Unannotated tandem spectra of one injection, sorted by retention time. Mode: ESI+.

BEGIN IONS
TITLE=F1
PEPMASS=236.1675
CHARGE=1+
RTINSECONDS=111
104.0454 100
218.1239 20
171.0338 11
159.0760 11
194.8405 3
END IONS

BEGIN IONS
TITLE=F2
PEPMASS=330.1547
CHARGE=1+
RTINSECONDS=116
186.1243 100
311.9110 69
313.2488 67
270.9697 53
244.9374 33
145.0990 28
270.0794 23
207.1684 22
255.2465 21
238.2685 20
288.9358 18
165.1211 17
288.2717 15
284.0662 14
294.0999 14
295.0347 14
266.7073 14
259.0606 14
111.1152 13
287.3311 11
219.2300 11
169.1738 11
272.1466 10
185.1987 9
107.0848 9
232.1801 9
211.1321 8
248.9950 8
END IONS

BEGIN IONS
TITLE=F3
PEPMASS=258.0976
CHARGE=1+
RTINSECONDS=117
240.0775 100
241.1602 44
216.1352 38
228.0678 27
173.0990 26
124.9800 18
214.9348 16
200.1106 16
213.1222 13
186.0300 13
172.1900 12
202.2055 12
217.1313 12
158.1508 11
194.1382 11
122.8908 10
198.2292 8
221.8860 8
199.1486 7
95.1249 6
237.9844 5
171.0959 5
162.1876 5
114.1420 5
223.1890 4
184.1901 4
185.0742 3
211.1577 3
END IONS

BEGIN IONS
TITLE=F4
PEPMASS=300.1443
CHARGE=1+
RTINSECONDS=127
283.2060 100
282.0529 68
241.0171 25
239.9550 21
168.1746 15
259.0940 12
281.3040 9
198.0752 8
233.0733 8
122.0878 8
227.0327 8
237.9104 7
201.0662 7
220.8496 7
78.9214 6
218.0777 6
142.0859 5
268.2924 5
215.0385 5
255.2906 5
202.2308 5
283.9771 4
181.1436 4
256.9321 4
199.9991 4
225.1630 3
210.0264 3
254.0215 3
END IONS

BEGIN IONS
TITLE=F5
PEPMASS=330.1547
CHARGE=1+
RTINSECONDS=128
313.1935 100
186.1388 92
270.2477 64
312.3885 56
258.1236 39
207.1078 22
289.0271 16
237.2133 15
295.2125 12
272.9008 9
298.0194 9
190.1877 8
285.8530 8
272.1846 7
265.1742 7
302.1206 7
217.1044 7
211.1067 6
176.9306 6
179.1036 6
321.1415 6
314.3856 5
136.0919 5
233.1174 5
187.9059 5
187.1541 5
287.9456 4
213.0687 4
END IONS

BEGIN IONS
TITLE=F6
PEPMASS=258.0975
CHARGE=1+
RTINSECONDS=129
240.1688 100
241.2064 53
186.2143 31
212.2705 28
239.2878 24
198.0863 24
181.9395 20
197.2328 20
220.8316 18
217.0398 14
217.9833 11
190.0774 11
146.1149 10
160.1770 9
213.1668 8
198.8772 8
147.1185 7
184.1611 7
155.9398 6
178.0886 5
143.0786 5
222.2404 4
210.2474 4
159.1064 4
167.1348 3
202.2003 3
104.1445 3
220.0631 3
END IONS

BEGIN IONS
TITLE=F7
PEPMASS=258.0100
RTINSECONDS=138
258.0120 100
257.0185 15
258.0972 14
257.1135 1
258.0687 1
257.9682 1
257.9427 1
257.9551 1
257.9304 1
258.0544 1
257.9176 1
END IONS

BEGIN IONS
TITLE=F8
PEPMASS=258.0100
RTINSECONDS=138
240.1098 100
125.0937 55
104.1105 47
126.0931 30
239.1327 29
226.0818 24
241.1882 20
215.2251 14
197.1304 9
198.1523 9
214.0782 8
211.1956 7
112.0607 7
227.1309 7
222.1847 6
119.0527 4
186.0121 4
200.1320 4
168.8576 4
221.1279 3
223.1485 3
180.2197 3
216.2531 3
179.1053 3
207.9326 3
114.0650 3
183.0578 3
140.0645 3
END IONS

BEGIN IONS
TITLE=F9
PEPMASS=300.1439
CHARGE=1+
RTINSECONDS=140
283.1461 100
282.1351 10
268.1230 7
272.2268 4
257.1581 4
113.9908 4
240.1852 3
281.1575 3
END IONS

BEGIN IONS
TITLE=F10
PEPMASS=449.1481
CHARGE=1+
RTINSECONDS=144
393.0861 100
337.0235 54
389.1895 38
449.1470 14
260.9923 8
346.1837 6
END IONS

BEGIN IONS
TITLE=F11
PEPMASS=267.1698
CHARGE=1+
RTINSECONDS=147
249.1265 100
203.0389 93
225.0785 89
207.1773 61
248.1822 32
192.1324 29
221.1147 26
190.1205 26
209.2021 22
250.1970 22
220.0641 17
231.2043 16
116.1136 14
177.1786 12
179.1845 11
247.2436 10
235.1429 10
136.0859 9
191.2213 9
115.0159 8
208.1416 8
133.1300 6
128.1191 6
234.1673 6
193.1341 6
224.1923 6
138.8759 6
126.9745 5
END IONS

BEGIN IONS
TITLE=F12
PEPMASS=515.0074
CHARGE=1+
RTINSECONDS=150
186.9953 100
268.9984 48
104.9920 33
END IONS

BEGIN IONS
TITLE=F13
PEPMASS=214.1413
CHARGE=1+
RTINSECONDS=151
113.0199 100
153.1076 93
187.0555 74
172.0361 73
150.1543 72
168.1513 55
185.1923 47
138.0869 41
155.1096 22
196.1732 20
83.0119 17
170.1560 15
186.0737 15
152.1484 12
197.2370 10
123.1301 9
116.1397 7
168.8987 7
113.9733 6
87.9543 5
126.1050 5
END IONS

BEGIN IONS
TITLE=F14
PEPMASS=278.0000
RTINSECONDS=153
196.0384 100
200.1075 28
98.1011 17
208.2523 11
128.8604 10
174.0070 9
205.2580 8
165.1134 7
173.1362 7
246.1927 7
136.0323 6
213.2683 5
198.9924 5
219.2625 5
137.9766 5
188.0743 4
220.1884 4
249.2084 4
214.1729 4
264.0749 3
192.1768 3
261.0154 3
242.2182 2
113.9471 2
157.0746 2
END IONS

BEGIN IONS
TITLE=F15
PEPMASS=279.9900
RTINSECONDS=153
198.0992 100
177.2213 60
206.1209 51
248.0550 50
262.0927 41
237.2184 37
130.0547 30
219.1434 29
131.0319 28
205.0044 27
263.1469 25
149.0171 23
232.2132 22
278.2113 16
221.2626 16
220.0890 16
175.2162 15
211.1805 15
191.2469 14
150.0744 13
123.0539 11
245.2543 10
178.1588 9
261.2368 9
165.9882 8
216.1996 8
179.0334 7
158.9944 7
END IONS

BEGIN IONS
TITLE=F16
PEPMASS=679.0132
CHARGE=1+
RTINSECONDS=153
268.9983 100
186.9953 49
104.9919 11
END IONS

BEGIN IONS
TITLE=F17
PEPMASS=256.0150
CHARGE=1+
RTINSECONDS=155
181.1626 100
196.0452 97
224.1950 93
187.0851 74
172.9998 62
214.1631 61
237.1908 36
238.2790 33
227.1512 27
142.0308 24
188.0323 17
END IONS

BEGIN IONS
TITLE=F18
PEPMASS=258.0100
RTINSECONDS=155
175.9915 100
240.2230 52
159.1288 32
198.0918 28
228.1803 19
83.1134 17
197.1745 16
184.1203 15
221.1776 14
168.9501 13
128.8656 8
114.1066 8
123.1338 6
188.1005 5
END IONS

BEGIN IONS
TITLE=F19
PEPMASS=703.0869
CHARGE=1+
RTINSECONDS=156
382.9698 100
350.9413 63
620.8948 14
538.8704 10
END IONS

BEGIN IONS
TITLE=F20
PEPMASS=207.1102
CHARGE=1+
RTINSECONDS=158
189.1856 100
149.1640 78
151.1510 32
175.0035 29
165.2042 25
147.1472 22
190.2261 16
107.0278 15
121.1185 14
163.0946 14
131.0266 12
207.1063 12
202.1573 10
122.9454 10
142.9157 9
125.0802 7
110.0795 5
99.0020 5
101.0127 4
END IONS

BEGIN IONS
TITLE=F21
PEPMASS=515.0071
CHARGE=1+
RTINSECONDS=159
186.9953 100
268.9984 50
104.9921 32
END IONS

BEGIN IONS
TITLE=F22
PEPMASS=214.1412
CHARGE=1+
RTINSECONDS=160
196.1601 100
187.0186 72
186.1077 50
195.0442 30
150.1516 27
197.1150 21
113.0124 18
171.1927 16
179.1855 14
153.1517 14
166.1801 13
138.1794 13
END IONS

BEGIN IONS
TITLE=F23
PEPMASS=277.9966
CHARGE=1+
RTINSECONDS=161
196.1330 100
259.1130 11
233.9785 8
261.0958 7
143.0328 7
232.1916 6
163.1629 4
129.0245 4
218.0636 3
192.0916 3
250.0877 3
275.8423 2
85.0920 2
203.1502 2
193.0110 2
END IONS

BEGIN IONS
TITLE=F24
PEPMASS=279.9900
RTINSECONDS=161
279.9912 100
177.2247 14
262.1448 7
122.0688 5
206.0099 5
146.1565 5
220.1255 5
163.2048 5
167.1387 4
208.0428 4
197.8915 4
195.0686 3
141.1805 3
191.1174 3
243.2815 2
234.2471 2
244.2017 2
149.0423 2
248.0832 2
260.8691 1
236.2382 1
263.2198 1
195.8860 1
201.1594 1
220.9351 1
222.0389 1
END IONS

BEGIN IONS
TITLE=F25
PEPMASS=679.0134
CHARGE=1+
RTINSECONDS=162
268.9983 100
186.9953 48
104.9919 11
END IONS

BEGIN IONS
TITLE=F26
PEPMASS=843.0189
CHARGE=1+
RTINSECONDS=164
678.9749 100
760.9925 37
514.9528 20
596.9915 6
760.0922 3
END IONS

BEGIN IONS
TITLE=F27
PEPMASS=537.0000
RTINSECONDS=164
279.9939 100
277.9969 26
281.9908 23
END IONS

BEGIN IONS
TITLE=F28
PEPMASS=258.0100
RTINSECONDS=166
241.0013 100
160.1208 54
158.0579 43
213.2096 36
193.1841 34
188.8499 33
240.2698 24
215.2322 20
END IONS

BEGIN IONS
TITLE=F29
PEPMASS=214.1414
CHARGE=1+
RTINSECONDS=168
187.0581 100
185.2391 70
196.1121 58
166.1896 28
194.8988 25
149.1580 22
167.9850 20
167.1334 19
83.0702 18
150.1895 12
87.0570 11
END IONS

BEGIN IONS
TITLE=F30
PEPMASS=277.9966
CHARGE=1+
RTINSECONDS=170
260.2253 100
173.9364 91
258.9899 57
250.1252 49
203.2516 32
156.1216 32
245.1683 32
220.1525 31
261.1894 20
140.0208 19
232.9756 19
235.2267 19
246.2439 16
196.1394 15
194.2249 14
243.1976 11
208.1756 10
125.0785 9
END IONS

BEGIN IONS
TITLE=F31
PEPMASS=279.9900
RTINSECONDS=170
279.9938 100
146.0634 9
220.1172 3
234.9678 2
147.0669 2
110.8433 1
169.0534 1
149.1360 1
91.9511 1
END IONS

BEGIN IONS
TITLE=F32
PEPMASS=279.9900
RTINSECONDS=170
146.0384 100
248.2672 89
206.0867 83
205.1300 62
174.2118 40
247.3001 33
234.2133 19
192.1564 18
204.0848 17
263.2475 16
243.2000 16
262.1558 14
233.0690 13
147.1021 12
150.0768 10
237.2781 9
174.9972 9
168.1663 9
190.1037 8
173.1971 8
235.0338 7
177.1263 6
220.0688 5
244.9931 5
177.9819 5
154.1149 4
149.0894 4
155.0620 3
END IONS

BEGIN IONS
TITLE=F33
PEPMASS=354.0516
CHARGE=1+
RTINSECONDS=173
284.0060 100
336.1174 78
256.0703 40
337.1726 34
335.1227 25
307.1210 16
283.1831 13
268.9661 12
321.1039 12
293.2225 11
295.1982 11
279.1339 10
298.0053 10
322.1678 9
308.1108 8
309.2420 8
319.2182 7
227.0187 7
235.0762 6
301.1974 6
318.3540 6
255.0458 6
270.1358 6
257.1026 5
294.2123 5
317.3374 5
320.2912 4
312.1053 4
END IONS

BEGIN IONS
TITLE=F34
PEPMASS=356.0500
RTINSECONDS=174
338.0927 100
285.9985 91
256.0586 56
339.1631 53
257.9042 38
337.2292 31
295.2650 29
324.1018 19
285.1294 19
309.2767 17
296.1328 16
284.1616 15
311.8917 15
320.0461 14
195.1346 11
227.2068 9
327.2646 9
314.0674 9
323.2264 8
256.9758 8
300.0904 8
321.2551 7
280.1647 7
310.2497 7
267.2458 6
313.2041 6
240.1800 6
297.3275 6
END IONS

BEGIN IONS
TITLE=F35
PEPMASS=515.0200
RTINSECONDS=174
257.9851 100
497.3035 30
260.1303 25
255.9865 19
258.9818 11
455.2058 11
498.4807 11
433.1198 11
506.8415 11
443.8072 7
496.3242 7
385.2578 7
257.2939 6
505.9532 6
457.3309 6
459.1523 5
395.2477 5
438.8469 4
357.2004 4
239.2573 4
398.9136 3
479.1094 3
392.8330 3
482.1431 3
483.2996 3
371.3196 3
418.0497 3
443.0761 3
END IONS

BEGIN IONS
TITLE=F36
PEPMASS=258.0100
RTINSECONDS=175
160.0678 100
159.1099 45
240.1603 7
183.0891 5
240.8702 5
71.1032 4
210.1758 3
130.9050 3
155.1531 3
139.1659 3
180.1827 2
END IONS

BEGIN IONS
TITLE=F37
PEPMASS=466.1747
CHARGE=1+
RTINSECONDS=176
393.0864 100
337.0236 21
449.1480 11
256.0144 2
END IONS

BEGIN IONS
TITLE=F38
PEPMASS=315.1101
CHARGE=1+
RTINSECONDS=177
283.9915 100
271.0145 36
282.9980 34
281.9943 31
256.9984 19
255.1137 11
297.1831 11
255.1610 9
287.2012 8
121.0644 7
301.9200 7
248.1503 6
188.8347 6
187.2190 5
END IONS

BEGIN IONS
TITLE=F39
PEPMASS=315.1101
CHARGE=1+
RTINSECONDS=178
297.0291 100
283.1229 33
255.1521 27
257.1082 25
269.1755 25
297.9661 25
226.1653 20
273.1075 19
244.2301 17
271.0473 15
268.1772 13
287.1788 13
209.1109 11
256.0958 10
223.1825 10
133.1766 8
217.1282 7
153.0714 7
279.1317 7
259.0161 6
187.0694 6
245.2545 6
241.1242 6
177.1288 5
272.1459 5
205.1764 4
191.0687 4
213.1322 4
END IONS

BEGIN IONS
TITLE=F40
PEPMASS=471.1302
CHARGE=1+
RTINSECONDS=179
453.3146 100
454.2918 43
439.2419 31
413.2000 29
340.1628 25
452.2607 24
214.1943 23
258.0938 20
428.2707 18
412.2910 14
411.1816 13
427.2862 13
339.1141 12
462.3550 11
425.4753 11
382.1574 11
396.3311 10
260.1259 9
395.2982 8
381.2451 8
385.4185 8
438.2531 8
426.3427 7
359.3007 7
409.2641 7
368.1354 7
279.1869 6
389.2784 6
END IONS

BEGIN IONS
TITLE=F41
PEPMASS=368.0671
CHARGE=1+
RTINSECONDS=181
336.1202 100
351.2180 39
350.2538 37
333.2622 20
349.2317 15
117.1581 10
305.2852 10
315.2742 9
332.2087 9
309.1820 8
308.2259 7
256.0833 7
257.0749 7
340.2335 6
323.2512 6
322.2651 6
175.1587 6
310.1334 5
291.2917 4
233.2147 4
325.2429 4
252.2636 4
293.2987 4
258.1460 3
287.2782 3
335.1538 3
294.0688 3
324.2627 3
END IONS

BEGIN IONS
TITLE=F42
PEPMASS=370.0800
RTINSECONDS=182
370.0838 100
338.0338 26
338.0671 12
337.0445 6
256.0150 5
294.0311 4
310.0416 2
298.0260 1
258.0118 1
326.0583 1
308.0458 1
280.0144 1
270.0310 1
336.0421 1
END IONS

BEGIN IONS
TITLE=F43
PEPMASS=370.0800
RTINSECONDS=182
338.0276 100
311.2549 37
352.1424 24
255.9779 16
312.2455 15
298.0481 13
353.1369 13
326.0306 13
310.1456 9
309.2003 8
337.1156 7
351.1989 7
281.2045 6
335.2665 5
259.1055 4
257.0276 4
327.1937 4
258.0384 3
214.9133 3
296.0485 3
294.0814 3
295.0704 3
197.1164 3
307.2920 3
333.3927 2
254.2641 2
280.1493 2
328.2878 2
END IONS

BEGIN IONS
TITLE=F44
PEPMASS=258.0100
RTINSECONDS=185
258.0119 100
155.1429 1
END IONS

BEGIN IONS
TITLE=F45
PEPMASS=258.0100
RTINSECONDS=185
155.1089 100
240.1479 91
160.1074 62
241.1087 42
159.0472 41
198.1658 32
216.2209 23
201.2151 17
173.1674 16
214.1680 11
130.1407 9
131.1602 8
161.1854 8
185.1758 7
226.1925 6
214.9445 5
117.1363 5
156.1213 4
223.2608 4
169.0368 4
227.2485 4
163.2125 4
200.2178 3
230.1471 3
225.2263 3
202.0815 2
113.1034 2
213.1927 2
END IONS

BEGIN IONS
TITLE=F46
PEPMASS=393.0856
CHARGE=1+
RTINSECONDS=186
337.0237 100
393.0862 96
163.0156 6
239.0468 4
175.0154 2
151.0153 2
258.0119 2
END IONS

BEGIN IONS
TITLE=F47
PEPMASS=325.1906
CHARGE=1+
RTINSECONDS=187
291.0880 100
307.0677 76
292.2196 45
264.0989 19
265.1531 16
289.2481 11
293.1906 10
198.2107 10
294.1870 9
308.1545 9
279.1873 8
255.0470 6
263.2362 5
247.1459 5
281.2930 4
297.2910 4
123.0366 4
250.1892 4
184.1397 3
251.2394 3
295.0832 3
209.2056 3
155.1868 3
160.1395 3
260.2448 3
253.2316 3
249.1642 3
193.2112 3
END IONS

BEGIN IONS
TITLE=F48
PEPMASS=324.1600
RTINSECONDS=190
291.1049 100
294.0730 12
263.1476 10
292.1127 9
296.2195 3
306.1499 3
260.1867 3
307.1797 3
END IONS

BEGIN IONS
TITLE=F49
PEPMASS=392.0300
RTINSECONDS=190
360.1191 100
374.2171 97
373.3951 55
337.0037 51
256.0967 50
149.1108 35
375.1425 32
113.1516 29
211.0904 28
279.0662 25
280.1798 23
212.1688 21
351.4014 19
346.3970 16
348.2621 15
331.1415 12
350.4068 12
355.3762 11
356.1241 11
369.2815 10
207.0592 10
303.2975 9
313.2604 9
319.2997 8
309.7236 8
259.2079 8
126.0954 8
345.2789 8
END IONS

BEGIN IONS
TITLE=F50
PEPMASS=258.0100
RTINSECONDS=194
258.0119 100
258.0983 19
257.0184 14
258.1447 1
257.2700 1
257.1532 1
257.1068 1
258.0682 1
258.0554 1
257.9551 1
257.9429 1
257.9301 1
256.9672 1
END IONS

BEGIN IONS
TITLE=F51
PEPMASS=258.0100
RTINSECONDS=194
240.1614 100
239.2896 54
241.1822 53
160.1610 36
215.2408 21
229.2811 20
226.2233 19
198.2342 16
201.1529 12
211.2332 12
176.1515 12
168.1566 10
197.1657 10
183.1198 9
179.0908 8
190.1271 7
177.0395 7
157.1758 6
225.2249 6
216.9250 5
139.9188 5
212.1588 5
99.0963 4
213.2558 4
172.2045 4
241.9227 4
202.2506 3
110.0761 3
END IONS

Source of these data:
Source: Homo sapiens
Instrument: LTQ Velos ETD
Run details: method: LC-MS/MS lipidomics, positive mode; clinical group: reference population, no known metabolic disease; material: cerebrospinal fluid
Study: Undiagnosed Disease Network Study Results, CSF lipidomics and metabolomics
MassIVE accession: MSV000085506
